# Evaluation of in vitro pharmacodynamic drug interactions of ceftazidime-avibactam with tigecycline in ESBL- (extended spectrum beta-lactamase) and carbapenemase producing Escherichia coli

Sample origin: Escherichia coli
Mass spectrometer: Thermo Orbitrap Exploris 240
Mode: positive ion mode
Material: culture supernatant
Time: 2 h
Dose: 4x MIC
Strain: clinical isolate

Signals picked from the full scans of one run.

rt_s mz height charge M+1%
393 148.0966 1.3e6 - -
393 416.1786 9.9e5 1 23
393 462.2318 9.7e5 1 22
393 432.1526 6.8e5 - -
393 598.3180 6.3e5 1 40
394 199.1075 1.2e6 - -
395 331.1971 3.0e6 1 19
395 412.1820 1.6e6 1 20
395 344.1449 1.1e6 - -
395 369.1529 7.5e5 - -
396 448.2758 1.4e6 1 24
396 529.2609 9.1e5 - -
396 241.1544 8.9e5 - -
396 353.1790 8.2e5 - -
396 175.1074 6.2e5 - -
396 344.2539 5.7e5 - -
397 529.2970 3.1e6 1 27
397 76.0940 1.9e6 - -
397 245.1605 1.5e6 - -
397 83.0490 1.3e6 - -
397 455.2494 1.0e6 1 18
398 316.1862 6.3e6 1 17
398 286.1757 5.5e6 1 15
398 318.2018 4.6e6 1 17
398 421.2651 1.8e6 1 19
398 518.3177 1.3e6 1 24
398 324.1316 1.1e6 - -
398 435.2806 8.0e5 - -
398 403.2545 7.9e5 - -
398 354.1422 7.6e5 - -
398 373.2805 5.6e5 - -
398 340.1838 5.5e5 - -
398 646.3754 5.3e5 - -
398 500.3070 5.2e5 - -
398 326.1681 2.6e6 1 16
398 342.1421 1.9e6 1 22
398 405.1559 1.3e6 - -
398 338.1681 1.1e6 1 17
398 308.1576 1.0e6 1 17
398 313.1323 9.9e5 - -
398 365.1791 7.3e5 - -
398 381.1530 6.1e5 - -
398 171.1125 5.6e5 - -
398 82.0649 5.2e5 - -
399 359.1445 1.3e6 - -
399 401.1549 1.2e6 - -
399 119.0830 1.2e6 - -
399 661.3754 1.1e6 1 24
399 401.2025 6.8e5 - -
399 396.1525 6.1e5 - -
399 523.2758 5.3e5 - -
400 76.0940 2.8e6 - -
400 380.1787 7.9e5 - -
400 72.0721 6.1e5 - -
401 123.1028 3.9e6 - -
401 156.0765 1.2e6 - -
401 429.2702 1.2e6 1 22
401 383.2396 1.1e6 1 22
401 401.1239 1.0e6 - -
401 245.1492 9.7e5 - -
401 403.1395 7.9e5 - -
401 405.2240 6.6e5 - -
401 717.3166 5.6e5 - -
401 247.1648 5.0e5 - -
402 130.0860 5.7e6 1 7
402 300.2025 5.0e6 1 15
402 475.2213 1.2e6 1 43
402 173.1282 9.9e5 - -
402 535.2266 9.8e5 1 21
402 245.1240 6.0e5 - -
402 695.3344 5.1e5 - -
403 198.1234 4.3e6 1 11
403 553.3334 2.2e6 - -
403 181.0969 1.6e6 - -
403 178.0860 1.1e6 - -
403 118.0899 1.1e6 - -
403 600.3339 8.7e5 1 41
403 683.3705 8.1e5 1 36
403 251.1135 5.5e5 - -
403 399.2345 5.2e5 - -
403 447.2442 5.1e5 - -
404 344.1446 3.9e6 1 15
404 484.2870 3.2e6 1 20
404 305.1127 1.1e6 - -
404 312.1661 1.1e6 - -
404 366.1264 9.9e5 - -
404 483.1689 5.9e5 - -
405 459.2077 2.3e6 1 18
405 116.0538 1.3e6 - -
405 445.1924 5.1e5 - -
406 116.0875 2.5e6 - -
406 275.2073 2.0e6 - -
406 257.1493 1.1e6 - -
406 554.3367 5.7e5 - -
406 344.1811 5.2e5 - -
407 431.2494 8.6e5 - -
407 282.1420 5.2e5 - -
408 260.1601 3.1e6 - -
408 519.2528 1.8e6 1 28
408 375.2231 7.5e5 - -
409 461.2598 4.8e6 1 19
409 292.1651 3.4e6 1 21
409 330.2019 3.2e6 1 15
409 200.1139 1.7e6 - -
409 376.1898 1.2e6 - -
409 516.2178 1.1e6 - -
409 171.1126 1.0e6 - -
409 401.1551 7.8e5 - -
409 131.0813 6.9e5 - -
410 274.1758 5.4e6 1 14
410 228.1452 3.5e6 1 11
410 118.0769 1.3e6 - -
411 116.0532 3.7e6 - -
411 116.0653 3.2e6 - -
411 199.1438 9.6e5 - -
411 413.2026 9.1e5 - -
411 339.1658 7.9e5 - -
411 71.0620 6.7e5 - -
411 651.3698 5.2e5 - -
412 286.2120 4.3e6 1 15
412 417.2338 1.0e6 - -
412 570.3237 9.8e5 - -
412 381.1530 9.0e5 - -
412 568.3078 8.0e5 - -
412 241.1180 7.2e5 - -
412 144.1017 6.5e5 - -
412 633.3803 5.9e5 - -
412 439.1639 5.3e5 - -
412 689.4061 5.3e5 - -
412 117.0673 4.9e6 - -
412 412.1893 1.1e6 - -
412 182.0809 1.0e6 - -
412 68.0493 7.5e5 - -
412 724.3833 6.6e5 - -
413 640.3537 5.0e6 1 36
413 741.3985 4.4e6 1 43
413 213.1595 4.2e6 1 15
413 702.4016 3.9e6 1 45
413 475.2755 2.3e6 1 26
413 185.1646 2.2e6 - -
413 783.4106 1.1e6 - -
413 148.0602 1.1e6 - -
413 361.2094 1.0e6 - -
413 645.4166 1.0e6 - -
413 142.0860 6.8e5 - -
413 561.2908 5.2e5 - -
414 398.1681 3.3e6 1 19
414 572.3278 2.3e6 1 27
414 365.1790 1.5e6 - -
414 677.3486 1.1e6 - -
414 228.4170 1.1e6 - -
414 517.2968 1.1e6 - -
414 74.0784 1.0e6 - -
414 247.1286 8.2e5 - -
414 746.4273 8.1e5 - -
414 757.3720 6.6e5 - -
414 675.3902 6.4e5 - -
414 638.3387 6.2e5 - -
414 592.3539 6.0e5 - -
414 555.3122 5.8e5 - -
414 631.3645 5.4e5 - -
414 493.2647 5.2e5 - -
415 318.1442 5.2e6 1 19
415 458.1916 3.0e6 1 27
415 143.1176 2.5e6 - -
415 739.3832 1.2e6 - -
415 399.1081 8.6e5 - -
415 412.2185 5.8e5 - -
416 396.1527 1.7e6 - -
416 700.3857 1.7e6 - -
416 312.1661 1.0e6 - -
416 359.1936 7.2e5 - -
416 400.2547 6.8e5 - -
416 514.1713 5.8e5 - -
417 715.3856 5.0e6 1 33
417 380.1787 3.9e6 1 20
417 346.1967 2.9e6 1 14
417 570.3120 1.7e6 - -
417 271.1285 1.4e6 - -
417 116.0375 1.3e6 - -
417 515.2813 1.3e6 - -
417 744.4122 1.2e6 1 66
417 399.2346 1.1e6 - -
418 116.0762 1.3e6 - -
418 116.1051 5.0e5 - -
419 272.1601 5.7e6 1 15
419 159.0955 9.5e5 - -
419 503.2704 8.6e5 - -
419 425.1791 5.2e5 - -
420 195.0873 1.7e6 1 15
420 442.1967 1.3e6 1 24
420 409.2052 1.3e6 - -
420 440.2134 6.6e5 - -
421 275.1235 2.3e6 - -
421 366.1765 2.0e6 1 23
421 240.1340 1.6e6 - -
421 513.2371 9.9e5 1 33
421 451.2182 9.8e5 - -
421 384.1549 5.3e5 - -
421 186.0870 5.0e5 - -
